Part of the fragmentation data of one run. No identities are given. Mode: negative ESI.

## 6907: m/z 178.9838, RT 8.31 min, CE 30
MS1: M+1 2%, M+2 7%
m/z: 56.9960, 87.0087, 99.0088, 122.9677, 140.9783, 161.0452, 178.9838
relative abundance: 9.5, 15.9, 5.7, 5.5, 8.0, 18.9, 100.0

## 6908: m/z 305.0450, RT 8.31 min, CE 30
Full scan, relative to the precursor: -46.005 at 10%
m/z: 102.0407, 128.0358, 143.0464, 201.0709, 202.0788, 203.0865, 282.3095, 286.9178
relative abundance: 2.3, 2.8, 4.0, 18.5, 100.0, 49.7, 2.4, 8.8

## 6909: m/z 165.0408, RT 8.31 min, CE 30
m/z: 41.9986, 48.0399, 75.0086, 98.9631, 121.0294, 149.0099, 165.0406
relative abundance: 5.8, 4.8, 5.8, 100.0, 46.3, 27.6, 10.1

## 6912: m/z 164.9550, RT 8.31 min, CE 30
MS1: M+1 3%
m/z: 72.0724, 98.9632, 121.0293, 129.9554, 149.0095, 164.9549
relative abundance: 1.0, 18.0, 9.5, 1.1, 3.9, 100.0

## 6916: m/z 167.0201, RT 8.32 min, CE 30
m/z: 68.9958, 138.9524, 148.9733, 149.0086, 149.9731, 167.0213
relative abundance: 5.5, 2.3, 100.0, 2.0, 6.8, 3.0

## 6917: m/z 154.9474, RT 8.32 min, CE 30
m/z: 74.9939, 75.9346, 90.9714, 92.0503, 113.0607, 134.9728, 136.9377, 154.9474
relative abundance: 0.8, 0.6, 1.0, 0.9, 0.6, 0.9, 0.8, 100.0

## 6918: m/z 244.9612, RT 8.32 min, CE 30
m/z: 188.9394, 201.0711, 201.2433, 202.0788, 203.0860, 204.9141, 206.9510, 226.9510, 244.9599
relative abundance: 15.5, 17.8, 2.1, 100.0, 52.0, 6.5, 9.3, 13.2, 13.3

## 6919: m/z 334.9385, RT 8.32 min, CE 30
m/z: 121.0382, 201.0710, 202.0788, 202.1024, 203.0865, 215.0574, 294.9043, 312.9146, 316.9263, 334.9395
relative abundance: 2.0, 19.8, 100.0, 4.7, 54.6, 5.3, 8.1, 4.0, 4.6, 11.8

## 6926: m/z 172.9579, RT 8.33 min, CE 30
m/z: 131.0826, 154.9474, 155.9471, 156.9436, 172.9581
relative abundance: 2.7, 100.0, 22.3, 7.8, 10.5

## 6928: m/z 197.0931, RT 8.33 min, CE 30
m/z: 126.0561, 154.9475, 178.9838, 179.9843
relative abundance: 9.8, 14.6, 100.0, 8.7

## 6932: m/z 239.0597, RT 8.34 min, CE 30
m/z: 91.0223, 201.0715, 202.0551, 202.0788, 203.0862, 223.0284, 223.0566, 224.0289
relative abundance: 7.5, 13.0, 3.9, 75.6, 40.4, 100.0, 2.9, 9.5

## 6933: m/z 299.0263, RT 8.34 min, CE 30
m/z: 201.0717, 202.0788, 203.0863, 266.9621, 282.9954, 283.9956, 299.0265
relative abundance: 13.7, 100.0, 48.8, 2.5, 33.7, 3.9, 45.4

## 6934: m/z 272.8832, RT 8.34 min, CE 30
m/z: 53.0010, 59.9668, 116.9286, 117.9289, 172.1124, 201.0710, 202.0788, 203.0863, 254.8734, 272.8836
relative abundance: 2.3, 2.4, 87.5, 4.1, 2.4, 19.2, 100.0, 48.1, 3.9, 16.7

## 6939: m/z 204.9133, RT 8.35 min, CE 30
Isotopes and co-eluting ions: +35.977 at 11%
m/z: 56.0365, 56.9960, 70.0750, 201.0715, 202.0788, 203.0866, 204.9149
relative abundance: 2.1, 5.8, 2.2, 19.2, 100.0, 49.2, 9.2

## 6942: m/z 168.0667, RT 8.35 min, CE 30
m/z: 68.9958, 78.9591, 98.0254, 112.0402, 124.0773, 148.9732, 149.9726, 150.9707, 150.9887, 168.0668
relative abundance: 7.2, 6.7, 6.6, 10.4, 9.5, 100.0, 30.6, 12.6, 10.3, 12.7

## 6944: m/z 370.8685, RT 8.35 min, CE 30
m/z: 61.9888, 201.0714, 202.0788, 203.0865, 352.8584, 370.8688
relative abundance: 5.5, 17.8, 100.0, 50.8, 13.2, 79.1

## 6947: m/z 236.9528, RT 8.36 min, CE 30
m/z: 78.9592, 116.9286, 117.9288, 119.0177, 194.9400, 201.0712, 202.0788, 202.1023, 203.0865, 218.9059
relative abundance: 2.2, 100.0, 3.6, 2.0, 2.2, 17.5, 69.6, 4.1, 34.2, 2.2

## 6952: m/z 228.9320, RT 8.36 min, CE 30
m/z: 54.0151, 188.9391, 201.0719, 202.0788, 202.1022, 203.0862, 206.9500
relative abundance: 2.2, 32.4, 17.1, 100.0, 5.5, 47.6, 22.9

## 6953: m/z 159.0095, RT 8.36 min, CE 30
m/z: 78.9592, 116.9036, 119.0169, 129.0558, 132.0310, 133.0266, 159.0096
relative abundance: 35.5, 12.6, 77.5, 20.0, 16.2, 53.1, 100.0

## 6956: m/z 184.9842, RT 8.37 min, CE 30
m/z: 56.9727, 97.0660, 111.0445, 113.0608, 113.9646, 114.9581, 124.0770, 135.9451, 166.9837, 168.0670
relative abundance: 2.6, 10.7, 2.1, 2.9, 2.6, 100.0, 3.9, 12.2, 16.5, 2.5

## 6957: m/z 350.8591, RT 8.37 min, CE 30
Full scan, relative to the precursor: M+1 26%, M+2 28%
m/z: 116.9286, 117.9287, 201.0712, 202.0788, 203.0862, 267.0744, 294.9030, 317.0101, 332.8452
relative abundance: 71.3, 5.4, 15.4, 100.0, 47.5, 3.2, 3.1, 2.8, 3.8

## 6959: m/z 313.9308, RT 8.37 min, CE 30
m/z: 61.9884, 91.0222, 116.9286, 201.0720, 202.0788, 203.0859, 276.8780, 277.8777, 278.8766, 294.8837
relative abundance: 70.9, 7.9, 20.2, 18.6, 100.0, 52.4, 11.7, 5.0, 4.4, 6.6

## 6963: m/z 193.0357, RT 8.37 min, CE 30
m/z: 174.0779, 174.9007
relative abundance: 11.8, 100.0

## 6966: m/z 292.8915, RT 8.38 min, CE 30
m/z: 202.0788, 203.0861, 274.8810, 275.8806, 292.8917
relative abundance: 5.8, 3.0, 100.0, 10.6, 17.9

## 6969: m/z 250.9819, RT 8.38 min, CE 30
m/z: 84.9913, 180.8160, 196.9949, 201.0706, 202.0788, 203.0864, 207.9433, 232.8963, 237.8922
relative abundance: 4.4, 2.6, 7.4, 20.7, 100.0, 59.8, 3.1, 4.8, 3.2

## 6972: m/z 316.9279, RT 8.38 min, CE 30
m/z: 61.9884, 104.9970, 116.9282, 191.0979, 201.0714, 202.0552, 202.0788, 203.0861, 282.9428, 316.9265
relative abundance: 4.1, 2.4, 4.8, 2.6, 19.5, 5.9, 100.0, 51.5, 2.6, 37.8

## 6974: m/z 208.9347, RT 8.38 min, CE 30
m/z: 54.9280, 67.9436, 201.0322, 201.0717, 202.0788, 202.9789, 203.0866
relative abundance: 3.1, 2.9, 3.5, 19.6, 100.0, 3.3, 63.5

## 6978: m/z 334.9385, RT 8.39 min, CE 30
m/z: 78.9595, 127.0772, 201.0714, 202.0788, 203.0867, 274.8823, 316.9283, 317.9302, 318.9267, 334.9392
relative abundance: 3.6, 3.4, 17.6, 100.0, 45.0, 4.3, 19.9, 9.7, 5.2, 43.9

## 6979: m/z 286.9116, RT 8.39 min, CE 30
m/z: 61.0336, 197.9831, 201.0707, 202.0788, 203.0864, 214.9154, 232.9247, 233.9241, 246.9631, 267.0113
relative abundance: 2.7, 3.9, 17.0, 100.0, 54.4, 4.8, 100.0, 7.4, 4.4, 5.9

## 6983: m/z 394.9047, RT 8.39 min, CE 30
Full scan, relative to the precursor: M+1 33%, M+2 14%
m/z: 61.9885, 78.9593, 116.9288, 201.0715, 202.0788, 203.0861, 274.8811, 284.7812, 376.8949, 377.8952
relative abundance: 3.0, 4.2, 3.5, 13.9, 100.0, 45.2, 17.7, 2.7, 70.8, 13.3

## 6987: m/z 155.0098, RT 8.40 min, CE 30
m/z: 93.0458, 136.9367, 137.0357
relative abundance: 65.7, 62.2, 100.0

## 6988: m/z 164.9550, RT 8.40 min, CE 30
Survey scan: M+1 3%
m/z: 98.9632, 121.0297, 137.9424, 147.0455, 149.0093, 163.0517, 164.9549
relative abundance: 18.3, 7.0, 1.0, 1.4, 4.1, 0.9, 100.0

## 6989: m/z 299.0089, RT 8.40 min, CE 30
m/z: 150.9885, 201.0710, 202.0788, 203.0862, 208.9769, 241.0841, 266.9634, 281.0152, 282.9950, 283.9960
relative abundance: 8.4, 15.6, 100.0, 44.3, 6.4, 3.7, 6.1, 5.0, 91.1, 9.1

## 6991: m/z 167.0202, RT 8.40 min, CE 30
m/z: 68.9957, 76.9700, 94.9806, 138.9525, 148.9731, 149.0090, 149.9727, 167.0202
relative abundance: 4.8, 3.2, 2.1, 2.1, 100.0, 3.8, 7.1, 6.7

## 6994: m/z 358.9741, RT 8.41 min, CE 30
m/z: 78.9592, 201.0714, 202.0553, 202.0788, 203.0859, 316.9313, 334.9374, 340.9043, 340.9645, 341.9637
relative abundance: 8.5, 17.3, 5.9, 100.0, 56.8, 3.9, 7.3, 11.2, 58.0, 11.7

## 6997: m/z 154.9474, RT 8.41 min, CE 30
m/z: 49.9050, 154.9474
relative abundance: 0.7, 100.0

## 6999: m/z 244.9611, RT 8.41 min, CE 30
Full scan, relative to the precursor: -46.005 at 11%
m/z: 145.0982, 188.9401, 201.0708, 202.0788, 203.0863, 204.9130, 226.9505, 244.9613
relative abundance: 2.8, 7.1, 18.2, 100.0, 51.5, 5.3, 36.2, 36.5

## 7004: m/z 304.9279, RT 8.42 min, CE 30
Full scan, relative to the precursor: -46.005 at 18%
m/z: 201.0712, 202.0788, 203.0862, 286.9178, 286.9555, 287.9196
relative abundance: 15.1, 100.0, 52.6, 72.0, 5.1, 4.4

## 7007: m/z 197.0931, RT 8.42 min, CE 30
m/z: 126.0560, 154.9474, 178.8936, 178.9837, 179.9841
relative abundance: 5.8, 14.4, 4.6, 100.0, 9.1

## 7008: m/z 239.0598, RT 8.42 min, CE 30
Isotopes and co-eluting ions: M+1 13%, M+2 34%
m/z: 91.0223, 116.9285, 117.9292, 118.9270, 201.0711, 202.0788, 203.0866, 223.0285, 223.0567, 224.0276
relative abundance: 6.7, 9.2, 6.4, 4.8, 8.7, 58.3, 29.4, 100.0, 3.8, 12.0

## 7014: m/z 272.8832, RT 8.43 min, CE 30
m/z: 116.9285, 117.9286, 202.0788, 203.0864, 254.8723, 272.8833
relative abundance: 100.0, 5.6, 15.3, 7.2, 5.6, 20.8

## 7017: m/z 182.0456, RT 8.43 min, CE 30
m/z: 54.9755, 112.9611, 159.0097
relative abundance: 3.1, 100.0, 3.8

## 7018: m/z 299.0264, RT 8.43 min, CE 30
m/z: 150.9884, 201.0713, 202.0788, 203.0865, 241.0871, 266.9635, 281.0163, 282.9954, 283.9950, 299.0266
relative abundance: 9.8, 11.2, 87.0, 46.7, 3.2, 4.4, 2.6, 83.6, 12.8, 100.0

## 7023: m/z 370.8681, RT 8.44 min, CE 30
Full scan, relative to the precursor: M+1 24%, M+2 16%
m/z: 196.9937, 201.0725, 202.0788, 203.0864, 262.1681, 274.8837, 299.0072, 352.8584, 353.8576, 370.8683
relative abundance: 0.9, 3.1, 24.9, 11.4, 0.6, 0.7, 1.6, 12.3, 1.8, 100.0

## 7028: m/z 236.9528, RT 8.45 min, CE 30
m/z: 78.9592, 116.9286, 117.9285, 162.9170, 194.9402, 201.0707, 202.0788, 203.0863, 217.9111
relative abundance: 2.4, 100.0, 6.5, 2.4, 2.7, 5.3, 47.1, 20.8, 2.0

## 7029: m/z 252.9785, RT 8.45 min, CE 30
m/z: 78.9187, 78.9591, 96.9699, 196.9944, 201.0715, 202.0788, 203.0862, 216.9035, 234.9138, 235.9138
relative abundance: 2.9, 13.0, 10.2, 7.5, 10.5, 100.0, 52.3, 6.5, 69.1, 4.6

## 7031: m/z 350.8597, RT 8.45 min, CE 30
m/z: 116.9285, 117.9286, 194.9061, 202.0788, 203.0859, 332.8482
relative abundance: 100.0, 7.3, 3.7, 8.9, 5.0, 7.4

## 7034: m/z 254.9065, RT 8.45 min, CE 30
m/z: 85.0295, 113.0613, 154.9465, 201.0715, 202.0788, 203.0859, 235.9120, 236.9069, 254.9074
relative abundance: 3.9, 3.2, 3.5, 12.1, 100.0, 57.0, 3.5, 8.0, 49.5

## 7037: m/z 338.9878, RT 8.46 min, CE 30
m/z: 126.0563, 143.0830, 201.0709, 202.0788, 203.0869, 219.0759, 241.0104
relative abundance: 5.1, 3.5, 11.0, 100.0, 55.2, 4.2, 7.0

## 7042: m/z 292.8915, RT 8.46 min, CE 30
m/z: 202.0788, 203.0864, 274.8808, 275.8806, 292.8915
relative abundance: 7.7, 3.8, 100.0, 10.6, 17.2

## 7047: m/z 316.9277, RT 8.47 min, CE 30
m/z: 61.9882, 102.8552, 116.9287, 201.0702, 202.0788, 203.0869, 207.0990, 274.8784, 298.9152, 316.9272
relative abundance: 3.2, 2.6, 4.8, 11.1, 100.0, 53.1, 2.4, 5.0, 8.4, 88.2

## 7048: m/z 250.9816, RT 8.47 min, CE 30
m/z: 84.9905, 178.9839, 196.9944, 201.0712, 202.0788, 203.0861, 232.8956, 233.7552
relative abundance: 3.1, 3.3, 22.7, 11.1, 100.0, 50.4, 5.8, 2.4

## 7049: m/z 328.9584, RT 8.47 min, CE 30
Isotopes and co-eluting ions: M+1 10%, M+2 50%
m/z: 172.9579, 201.0720, 202.0788, 203.0861, 256.9611, 257.9614, 274.9719
relative abundance: 6.1, 12.1, 100.0, 49.6, 56.9, 6.7, 8.4

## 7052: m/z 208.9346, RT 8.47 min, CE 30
m/z: 82.9597, 85.9748, 154.9480, 172.9587, 201.0715, 202.0788, 202.1024, 203.0865
relative abundance: 2.8, 3.1, 4.5, 4.5, 9.7, 100.0, 6.1, 45.3

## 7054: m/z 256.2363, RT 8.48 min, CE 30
m/z: 158.9244, 201.0706, 202.0788, 203.0865, 214.9138, 237.8716, 238.9503, 256.2361
relative abundance: 2.8, 7.1, 65.6, 25.6, 35.6, 2.3, 100.0, 52.1

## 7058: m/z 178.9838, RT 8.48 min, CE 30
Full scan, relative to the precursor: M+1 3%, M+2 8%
m/z: 54.0363, 56.9010, 56.9960, 85.0297, 87.0086, 117.0199, 149.1319, 154.9468, 161.0452, 178.9835
relative abundance: 1.8, 1.8, 2.4, 2.2, 5.9, 1.9, 1.6, 2.3, 5.6, 100.0

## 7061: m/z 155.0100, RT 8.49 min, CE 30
m/z: 93.0459, 136.9374, 137.0361
relative abundance: 100.0, 98.7, 89.7

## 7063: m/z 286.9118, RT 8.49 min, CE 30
m/z: 201.0712, 202.0788, 203.0861, 232.9247, 233.9245, 267.0120
relative abundance: 6.0, 44.7, 20.9, 100.0, 7.4, 2.1

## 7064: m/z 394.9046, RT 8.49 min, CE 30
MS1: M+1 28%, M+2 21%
m/z: 78.9594, 201.0714, 202.0788, 203.0864, 274.8811, 306.3569, 376.8436, 376.8948, 376.9415, 377.8927
relative abundance: 3.9, 8.1, 72.3, 35.0, 28.1, 2.8, 4.5, 100.0, 2.8, 16.1

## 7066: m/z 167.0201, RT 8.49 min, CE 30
m/z: 68.9957, 76.9700, 94.9806, 124.0767, 138.9524, 148.9732, 149.0082, 149.9731, 150.9889, 167.0213
relative abundance: 5.6, 5.9, 3.8, 2.3, 2.3, 100.0, 7.2, 6.9, 2.9, 10.9

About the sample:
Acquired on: Thermo Orbitrap Exploris 120
This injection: run type: pooled QC; material: Tumor cells; chromatography: HILIC; ACQUITY UPLC BEH Amide (150 x 2.1 mm, 1.7 μm)
Study: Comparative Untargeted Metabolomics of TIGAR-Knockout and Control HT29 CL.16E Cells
